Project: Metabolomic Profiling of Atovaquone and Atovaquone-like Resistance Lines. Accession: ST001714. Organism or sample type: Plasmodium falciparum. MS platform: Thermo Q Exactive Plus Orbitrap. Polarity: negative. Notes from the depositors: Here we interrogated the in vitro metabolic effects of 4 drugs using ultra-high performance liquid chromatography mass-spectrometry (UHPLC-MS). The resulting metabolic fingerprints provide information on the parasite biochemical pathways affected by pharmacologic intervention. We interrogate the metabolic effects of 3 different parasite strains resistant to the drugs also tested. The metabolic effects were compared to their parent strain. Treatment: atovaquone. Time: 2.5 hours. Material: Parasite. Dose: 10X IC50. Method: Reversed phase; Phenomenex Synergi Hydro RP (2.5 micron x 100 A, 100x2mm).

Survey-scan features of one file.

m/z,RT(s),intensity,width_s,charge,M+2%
335.208,868,9.3e4,9,-,-
318.229,868,3.7e5,12,-,-
323.109,868,3.1e5,10,1,-
221.120,868,2.2e5,9,-,-
402.250,868,1.4e5,7,1,-
285.132,868,9.6e4,9,-,-
265.127,869,5.2e5,18,1,-
326.202,869,4.6e5,6,-,-
249.112,869,3.2e5,10,-,-
204.109,869,3.0e5,10,1,39
269.137,869,2.6e5,10,1,-
195.079,869,2.0e5,7,-,-
217.061,869,1.8e5,9,-,-
417.181,869,1.6e5,6,1,-
423.198,869,1.5e5,7,1,-
158.817,869,1.4e5,7,2,-
255.091,869,1.3e5,8,-,-
356.147,869,1.2e5,7,-,-
547.957,869,1.0e5,70,-,-
123.120,869,9.3e4,6,-,-
317.092,869,4.2e5,8,1,-
183.103,869,2.7e5,7,1,37
339.179,869,1.9e5,7,1,-
517.269,869,1.6e5,6,1,-
258.139,869,1.0e5,9,-,-
535.242,869,9.6e4,6,-,-
317.197,870,1.9e5,7,1,-
652.193,870,1.3e5,6,1,-
217.125,870,1.2e5,9,-,-
343.099,870,1.0e5,8,-,-
223.116,870,9.4e4,10,-,-
159.083,870,2.6e5,7,1,-
158.091,872,3.7e5,16,-,-
358.224,872,3.0e5,15,1,-
239.090,872,2.2e5,10,1,-
315.182,872,2.0e5,6,-,-
670.329,872,1.4e5,6,2,-
525.236,872,1.2e5,15,-,-
159.128,872,1.2e5,7,-,-
159.082,872,3.6e5,5,-,-
455.229,872,2.7e5,6,1,-
337.164,872,1.2e5,5,-,-
465.230,872,1.1e5,13,-,-
360.130,873,2.7e5,6,1,-
584.381,873,2.6e5,6,1,-
231.087,873,1.4e5,6,-,-
512.323,873,1.0e5,6,-,-
359.161,874,2.3e5,7,1,-
446.349,874,2.1e5,10,1,-
313.183,874,2.0e5,7,1,-
163.061,874,2.0e5,8,-,-
453.213,874,1.8e5,5,1,-
439.159,874,1.4e5,7,1,-
237.074,874,1.4e5,8,-,-
386.190,874,1.1e5,6,-,-
171.012,874,8.6e4,8,-,-
303.076,874,1.2e5,8,-,-
147.091,875,2.3e5,9,-,-
313.163,875,2.1e5,6,1,-
145.069,875,1.2e5,4,-,-
390.250,875,9.2e4,7,-,-
147.093,875,8.7e4,9,-,-
291.181,876,4.6e5,6,1,-
432.333,876,1.3e5,5,1,-
145.105,876,1.3e5,8,-,-
309.093,876,1.2e5,8,-,-
250.115,877,1.4e5,11,-,-
683.167,877,9.1e4,6,-,-
258.098,877,1.9e5,8,-,-
213.075,877,1.4e5,8,-,-
344.208,877,1.3e5,9,-,-
341.079,877,1.0e5,6,-,-
374.255,878,5.2e5,13,-,-
143.108,878,4.2e5,11,1,19
143.071,878,3.9e5,9,-,-
198.114,878,3.3e5,26,-,-
251.111,878,2.4e5,11,-,-
226.070,878,2.4e5,6,-,-
191.090,878,2.0e5,10,-,-
245.120,878,9.2e4,13,-,-
401.339,880,3.2e5,12,1,-
230.140,880,2.1e5,11,-,-
243.171,880,1.7e5,13,-,-
344.183,880,1.6e5,5,-,-
333.192,880,1.4e5,8,-,-
196.134,880,1.3e5,12,-,-
285.255,880,1.3e5,9,-,-
255.085,880,9.7e4,7,-,-
331.261,880,9.4e4,9,-,-
375.258,880,9.4e4,13,-,-
389.266,880,9.9e4,9,-,-
253.145,881,8.7e4,8,-,-
224.129,882,2.7e5,9,1,-
316.213,882,1.8e5,12,-,-
389.274,882,1.6e5,19,-,-
403.282,882,1.5e5,10,-,-
279.148,882,1.2e5,9,-,-
632.095,882,1.8e5,7,1,-
238.072,883,2.5e5,5,1,-
274.166,883,5.3e5,12,1,-
